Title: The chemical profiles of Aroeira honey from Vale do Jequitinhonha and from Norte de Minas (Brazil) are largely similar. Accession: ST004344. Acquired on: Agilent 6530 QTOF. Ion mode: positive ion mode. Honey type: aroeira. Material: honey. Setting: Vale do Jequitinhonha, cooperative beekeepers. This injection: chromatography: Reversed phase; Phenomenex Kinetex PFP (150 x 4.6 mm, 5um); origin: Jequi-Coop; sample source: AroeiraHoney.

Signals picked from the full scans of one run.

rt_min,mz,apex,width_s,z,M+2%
8.47,108.081,1.5e3,12,-,-
8.47,507.266,1.4e3,5,-,-
8.47,347.085,1.1e3,27,-,-
8.48,244.942,2.1e3,133,-,-
8.48,234.150,1.1e3,26,-,-
8.49,137.060,1.9e3,6,-,-
8.49,116.071,1.7e3,4,-,-
8.49,265.024,1.6e3,21,-,-
8.49,225.107,1.3e3,7,-,-
8.49,170.996,1.2e3,14,-,-
8.49,333.142,1.1e3,3,-,-
8.50,127.038,1.7e3,12,-,-
8.50,133.101,1.4e3,4,-,-
8.50,141.003,1.0e3,9,-,-
8.50,208.135,9.5e2,7,-,-
8.51,445.799,1.6e3,7,-,-
8.51,279.131,1.5e3,4,-,-
8.51,279.161,1.4e3,5,-,-
8.51,287.111,1.4e3,7,-,-
8.51,127.073,1.3e3,28,-,-
8.51,216.980,1.2e3,25,-,-
8.51,414.270,1.2e3,45,-,-
8.51,207.034,1.1e3,4,-,-
8.51,451.150,1.6e3,4,-,-
8.51,349.185,1.3e3,4,-,-
8.51,136.076,1.3e3,9,-,-
8.51,111.044,1.2e3,11,-,-
8.51,405.150,1.1e3,6,-,-
8.52,297.243,1.8e3,6,-,-
8.52,122.054,1.2e3,16,-,-
8.52,337.137,1.0e3,5,-,-
8.53,128.051,1.1e3,4,-,-
8.54,325.118,3.6e3,4,1,-
8.54,324.146,1.9e3,6,-,-
8.54,210.112,1.6e3,4,-,-
8.54,169.076,1.5e3,4,-,-
8.54,149.064,1.4e3,4,-,-
8.54,463.169,1.3e3,5,-,-
8.54,140.958,1.1e3,12,-,-
8.54,263.139,9.8e2,3,-,-
8.55,331.129,3.1e3,5,1,-
8.55,303.143,1.6e3,12,-,-
8.55,214.086,1.2e3,3,-,-
8.55,120.907,9.9e2,20,-,-
8.56,365.105,1.4e3,23,-,-
8.56,136.113,1.2e3,15,-,-
8.56,279.157,1.2e3,6,-,-
8.56,293.100,1.4e3,5,-,-
8.56,333.148,1.1e3,5,-,-
8.57,275.050,2.1e3,6,-,-
8.58,479.167,1.5e3,4,1,-
8.58,366.141,1.0e3,4,-,-
8.58,360.107,1.0e3,6,-,-
8.59,161.108,1.8e3,3,-,-
8.59,158.086,1.0e3,5,-,-
8.59,193.931,9.6e2,20,-,-
8.60,190.123,4.3e3,5,-,-
8.60,375.156,1.9e3,6,-,-
8.60,405.155,1.8e3,6,-,-
8.60,571.286,1.4e3,3,-,-
8.60,127.051,1.2e3,4,-,-
8.60,425.142,1.0e3,4,-,-
8.61,227.080,3.8e3,5,-,-
8.61,341.022,1.4e3,4,-,-
8.61,301.003,1.1e3,4,-,-
8.62,289.119,3.7e3,5,-,-
8.62,465.187,2.6e3,5,1,-
8.62,365.107,1.7e3,4,-,-
8.62,297.030,1.6e3,6,-,-
8.62,103.054,1.2e3,5,-,-
8.62,162.113,1.1e3,10,-,-
8.62,275.052,2.1e3,3,-,-
8.62,126.969,1.4e3,4,-,-
8.62,132.047,1.4e3,5,-,-
8.62,533.221,1.1e3,6,-,-
8.63,121.084,1.7e3,7,-,-
8.63,244.097,1.3e3,5,-,-
8.63,329.175,9.9e2,3,-,-
8.63,111.009,9.5e2,23,-,-
8.65,275.049,2.0e3,4,-,-
8.65,157.002,1.1e3,5,-,-
8.66,297.240,2.3e3,78,-,-
8.66,280.147,1.7e3,5,-,-
8.66,365.136,1.4e3,7,-,-
8.66,351.094,9.8e2,12,-,-
8.66,217.108,9.7e2,6,-,-
8.67,431.180,2.1e3,4,1,-
8.67,149.062,1.6e3,5,-,-
8.67,347.124,2.8e3,25,-,-
8.67,405.164,2.0e3,4,-,-
8.67,287.106,1.8e3,6,-,-
8.67,340.166,1.1e3,4,-,-
8.67,144.102,1.1e3,3,-,-
8.68,162.056,2.1e3,4,-,-
8.68,305.158,1.9e3,6,-,-
8.69,123.117,1.4e3,5,-,-
8.69,254.093,1.3e3,3,-,-
8.69,391.288,1.3e3,4,-,-
8.69,293.152,1.2e3,3,-,-
8.69,223.063,1.0e3,10,-,-
8.71,126.968,1.2e3,6,-,-
8.71,304.130,9.7e2,4,-,-
8.72,116.930,1.8e3,9,-,-
8.72,349.140,1.4e3,6,-,-
8.72,273.186,1.1e3,9,-,-
8.73,158.060,2.5e3,4,-,-
8.73,347.086,1.5e3,22,-,-
8.73,345.042,1.3e3,16,-,-
8.74,229.069,1.0e3,8,-,-
8.75,211.087,1.9e3,5,-,-
8.75,217.105,9.9e2,5,-,-
8.77,240.942,3.0e3,236,-,-
8.77,127.040,1.1e3,18,-,-
8.77,154.976,1.0e3,6,-,-
8.77,201.124,1.0e3,10,-,-
8.78,499.142,3.0e3,4,1,-
8.78,114.092,2.5e3,20,-,-
8.78,334.107,1.8e3,16,-,-
8.78,263.139,1.6e3,7,-,-
8.78,265.024,1.2e3,29,-,-
8.78,186.147,1.1e3,6,-,-
8.78,365.105,1.1e3,8,-,-
8.78,299.100,1.1e3,6,-,-
8.78,266.129,3.4e3,4,-,-
8.78,376.101,1.2e3,3,-,-
8.79,222.151,1.1e3,7,-,-
8.80,273.181,1.1e3,23,-,-
8.81,155.154,3.1e3,12,-,-
8.81,279.160,1.2e3,4,-,-
8.82,107.073,3.7e3,38,-,-
8.82,211.150,2.2e3,3,-,-
8.82,273.116,1.6e3,7,-,-
8.83,123.117,3.0e3,5,-,-
8.83,279.067,2.4e3,4,-,-
8.83,187.133,1.8e3,3,-,-
8.83,139.113,1.3e3,5,-,-
8.83,295.040,1.2e3,3,-,-
8.83,305.068,1.1e3,4,-,-
8.83,356.153,1.1e3,9,-,-
8.83,376.195,1.1e3,3,-,-
8.83,324.140,1.1e3,5,-,-
8.83,121.098,1.0e3,3,-,-
8.83,243.093,4.1e3,5,-,-
8.83,209.115,3.6e3,5,-,-
8.83,483.203,2.9e3,3,-,-
8.83,169.123,2.9e3,5,-,-
8.83,151.112,2.5e3,5,-,-
8.83,273.120,1.5e3,6,-,-
8.83,224.117,1.3e3,3,-,-
8.83,485.201,1.3e3,4,-,-
8.83,225.078,1.1e3,4,-,-
8.83,179.071,9.9e2,10,-,-
8.84,166.123,1.2e3,4,-,-
8.84,188.074,1.2e3,6,-,-
8.84,107.088,9.9e2,6,-,-
8.85,341.068,1.7e3,5,-,-
8.85,409.173,1.1e3,3,-,-
8.86,264.980,2.2e3,2,-,-
8.86,369.080,2.1e3,5,-,-
8.86,223.000,1.9e3,6,-,-
8.86,407.140,1.6e3,4,-,-
8.86,271.088,1.3e3,5,-,-
8.86,313.121,1.3e3,7,-,-
8.86,119.050,1.2e3,6,-,-
8.86,943.991,1.1e3,9,-,-
8.86,210.963,1.1e3,6,-,-
8.86,138.099,1.1e3,9,-,-
8.87,567.118,3.1e3,4,-,-
8.87,118.981,3.1e3,4,-,-
8.87,208.990,3.0e3,6,-,-
8.87,205.030,2.8e3,6,-,-
8.87,156.032,1.9e3,4,-,-
8.87,108.057,1.6e3,5,-,-
8.87,431.066,1.5e3,4,-,-
8.87,107.049,1.4e3,6,-,-
8.87,307.145,1.3e3,7,-,-
8.87,313.178,1.2e3,6,-,-
8.87,538.143,1.1e3,2,-,-
8.87,148.042,1.1e3,5,-,-
8.87,245.080,1.0e3,5,-,-
8.87,133.029,9.9e2,5,-,-
8.87,441.805,9.8e2,3,-,-
8.87,401.074,9.5e2,7,-,-
8.88,300.979,3.9e3,6,-,-
8.88,135.044,3.7e3,7,-,-
8.88,403.070,3.0e3,5,-,-
8.88,236.984,2.8e3,5,-,-
8.88,225.035,2.7e3,4,-,-
8.88,238.980,2.7e3,7,-,-
8.88,401.034,2.7e3,3,-,-
8.88,607.110,2.2e3,4,-,-
8.88,329.172,2.2e3,22,-,-
8.88,357.118,1.9e3,3,-,-
8.88,629.092,1.9e3,3,-,-
8.88,256.950,1.3e3,5,-,-
8.88,370.088,1.1e3,3,-,-
8.88,210.983,1.0e3,4,-,-
8.88,623.075,1.0e3,3,-,-
8.89,159.041,3.4e3,5,-,-
8.89,425.053,2.9e3,4,-,-
8.89,147.983,2.2e3,5,-,-
8.89,455.155,1.8e3,7,-,-
8.89,207.031,1.6e3,7,-,-
8.89,287.110,1.5e3,7,-,-
8.89,449.077,1.5e3,5,-,-
8.89,501.048,1.4e3,3,-,-
8.89,303.013,1.2e3,7,-,-
8.89,136.112,1.2e3,21,-,-
8.89,583.133,1.0e3,3,-,-
8.89,176.988,1.0e3,5,-,-
8.89,535.237,3.0e3,4,-,-
8.89,254.951,2.2e3,6,-,-
8.89,225.110,1.8e3,10,-,-
8.89,401.079,1.3e3,7,-,-
8.89,104.108,1.2e3,8,-,-
8.89,355.132,1.0e3,4,-,-
8.89,233.140,1.0e3,8,-,-
8.90,123.099,1.5e3,5,-,-
8.90,224.998,1.3e3,6,-,-
8.90,399.126,1.2e3,8,-,-
8.90,321.095,1.2e3,5,-,-
8.90,429.170,1.0e3,9,-,-
8.91,429.166,1.1e3,4,-,-
8.91,223.002,1.0e3,4,-,-
8.91,143.074,1.0e3,5,-,-
8.92,195.093,2.2e3,4,-,-
8.92,155.154,2.1e3,6,-,-
8.92,305.148,1.8e3,3,-,-
8.92,365.112,1.7e3,5,-,-
8.92,170.072,1.4e3,5,-,-
8.92,217.106,1.1e3,8,-,-
8.92,255.114,1.0e3,3,-,-
8.93,267.122,2.9e3,4,-,-
8.93,149.059,1.5e3,7,-,-
8.93,513.159,1.5e3,5,-,-
8.93,349.100,1.3e3,5,-,-
8.93,127.073,1.1e3,5,-,-
8.93,329.112,1.0e3,7,-,-
8.94,130.065,3.0e3,4,-,-
8.94,116.071,1.4e3,10,-,-
8.94,158.154,1.1e3,16,-,-
8.94,253.031,1.0e3,3,-,-
8.94,216.978,9.6e2,15,-,-
8.95,327.203,2.7e3,4,-,-
8.95,299.103,2.0e3,3,-,-
8.95,108.080,1.5e3,30,-,-
8.95,365.163,1.2e3,4,-,-
8.95,355.071,1.2e3,4,-,-
8.95,123.081,1.1e3,20,-,-
8.95,135.081,9.4e2,39,-,-
8.96,151.075,1.7e3,3,-,-
8.96,365.151,1.3e3,5,-,-
8.96,166.960,1.2e3,5,-,-
8.96,126.968,1.1e3,24,-,-
8.97,128.049,2.9e3,5,-,-
8.98,133.065,1.3e3,5,-,-
8.99,255.092,1.9e3,3,-,-
8.99,104.050,1.9e3,5,-,-
8.99,351.135,1.9e3,4,-,-
8.99,117.058,4.0e3,5,-,-
8.99,154.132,1.8e3,4,-,-
8.99,409.155,1.6e3,5,-,-
8.99,237.079,1.0e3,4,-,-
9.00,263.072,3.8e3,3,-,-
9.00,209.085,3.4e3,4,-,-
9.00,467.202,2.7e3,3,-,-
9.00,325.073,2.5e3,4,-,-
9.00,190.112,2.4e3,3,-,-
9.00,243.092,2.1e3,3,-,-
9.00,127.007,1.9e3,4,-,-
9.00,253.051,1.7e3,4,-,-
9.00,243.025,1.7e3,4,-,-
9.00,321.032,1.6e3,5,-,-
9.00,111.081,1.6e3,2,-,-
9.00,287.113,1.5e3,7,-,-
9.00,597.295,1.4e3,3,-,-
9.00,111.011,1.3e3,6,-,-
9.00,469.203,1.1e3,3,-,-
9.00,387.165,9.7e2,5,-,-
9.00,323.029,9.4e2,4,-,-
9.01,257.124,4.1e3,5,-,-
9.01,435.236,4.0e3,3,1,-
9.01,107.080,3.9e3,4,-,-
9.01,109.101,3.6e3,3,-,-
9.01,513.214,1.9e3,3,-,-
9.01,247.095,1.8e3,5,-,-
9.01,445.268,1.6e3,4,-,-
9.01,143.003,1.3e3,5,-,-
9.02,195.156,4.0e3,4,-,-
9.02,289.095,2.9e3,6,-,-
9.02,239.124,2.3e3,4,-,-
9.02,303.107,1.9e3,4,-,-
9.02,261.039,1.6e3,4,-,-
9.02,133.100,1.5e3,6,-,-
9.02,249.088,1.2e3,4,-,-
9.02,121.100,1.1e3,16,-,-
9.02,243.941,1.0e3,12,-,-
9.02,449.193,9.8e2,3,-,-
9.02,365.105,9.6e2,10,-,-
9.03,111.045,1.2e3,4,-,-
9.03,393.302,1.2e3,5,-,-
9.03,218.116,1.1e3,3,-,-
9.04,221.115,1.4e3,3,-,-
9.04,271.081,1.3e3,4,-,-
9.04,133.103,1.3e3,5,-,-
9.04,207.032,9.7e2,7,-,-
9.05,245.136,2.3e3,11,-,-
9.05,116.931,1.8e3,2,-,-
9.05,333.145,3.0e3,7,-,-
9.05,363.162,2.8e3,5,-,-
9.05,161.061,1.7e3,8,-,-
9.06,329.170,1.7e3,3,-,-
9.06,279.161,1.1e3,16,-,-
9.06,114.948,1.1e3,6,-,-
9.06,138.966,1.1e3,15,-,-
9.06,170.997,9.9e2,11,-,-
9.07,299.103,2.7e3,5,-,-
9.07,263.139,1.4e3,6,-,-
9.07,134.893,1.2e3,11,-,-
9.07,162.113,9.9e2,8,-,-
9.07,127.039,9.7e2,11,-,-
9.07,140.957,9.5e2,5,-,-
9.08,297.240,1.5e3,10,-,-
9.08,271.205,1.0e3,4,-,-
9.08,313.175,1.0e3,7,-,-
9.08,329.115,1.0e3,9,-,-
9.08,463.176,9.6e2,7,-,-
9.09,275.147,3.2e3,4,-,-
9.09,284.107,1.4e3,6,-,-
9.09,167.108,1.4e3,3,-,-
9.09,276.157,1.3e3,6,-,-
9.10,305.148,1.7e3,3,-,-
9.10,195.091,1.6e3,5,-,-
9.10,359.131,1.4e3,6,-,-
9.10,261.131,1.3e3,5,-,-
9.10,249.108,1.3e3,3,-,-
9.10,256.059,1.2e3,3,-,-
9.10,313.121,1.0e3,3,-,-
9.10,207.033,9.7e2,6,-,-
9.11,149.096,1.5e3,5,-,-
9.11,371.168,1.0e3,4,-,-
9.11,349.100,9.5e2,6,-,-
9.12,267.120,2.3e3,7,-,-
9.12,372.156,1.2e3,4,-,-
9.12,199.028,1.1e3,10,-,-
9.13,107.073,4.0e3,6,-,-
9.13,329.174,1.8e3,8,-,-
9.13,366.115,1.1e3,6,-,-
9.13,382.148,9.9e2,22,-,-
9.13,335.095,9.7e2,3,-,-
9.14,120.081,1.6e3,9,-,-
9.14,152.982,1.5e3,26,-,-
9.14,144.102,1.2e3,9,-,-
9.14,351.090,1.1e3,3,-,-
9.14,357.118,1.0e3,5,-,-
9.14,361.141,9.8e2,11,-,-
9.15,357.210,2.5e3,5,-,-
9.15,118.087,2.4e3,11,-,-
9.15,455.154,1.9e3,4,1,-
9.15,123.099,1.9e3,23,-,-
9.15,344.133,1.3e3,5,-,-
9.15,188.069,1.1e3,11,-,-
9.15,357.113,1.1e3,7,-,-
9.16,121.029,3.1e3,58,-,-
9.16,309.125,2.4e3,3,-,-
9.16,223.095,1.9e3,4,-,-
9.16,347.084,1.7e3,8,-,-
9.16,297.242,1.6e3,5,-,-
9.16,176.988,1.1e3,4,-,-
9.16,377.143,1.3e3,8,-,-
9.16,374.240,1.0e3,3,-,-
9.17,597.295,2.1e3,5,1,-
9.17,379.149,2.1e3,9,-,-
9.17,245.097,1.5e3,5,-,-
9.17,349.180,1.4e3,3,-,-
9.17,171.139,1.3e3,2,-,-
9.17,553.267,1.2e3,4,-,-
9.17,186.073,1.1e3,5,-,-
9.18,289.095,4.2e3,5,-,-
9.18,221.103,2.7e3,5,-,-
9.18,290.092,2.2e3,5,-,-
9.18,449.195,1.9e3,7,-,-
9.18,105.044,1.8e3,6,-,-
9.18,439.234,1.7e3,6,-,-
9.18,240.115,1.6e3,5,-,-
9.18,124.991,1.5e3,7,-,-
9.18,245.021,1.5e3,6,-,-
9.18,551.251,1.3e3,5,-,-
9.18,194.114,1.2e3,4,-,-
9.18,389.158,1.1e3,3,-,-
9.18,428.201,1.1e3,2,-,-
9.18,194.156,1.1e3,6,-,-
9.19,207.114,3.7e3,3,-,-
9.19,119.085,2.4e3,4,-,-
9.19,573.140,2.3e3,4,1,-
9.19,291.084,2.1e3,4,-,-
9.19,123.117,2.0e3,7,-,-
9.19,545.136,1.8e3,3,-,-
9.19,216.119,1.8e3,4,-,-
9.19,120.093,1.8e3,6,-,-
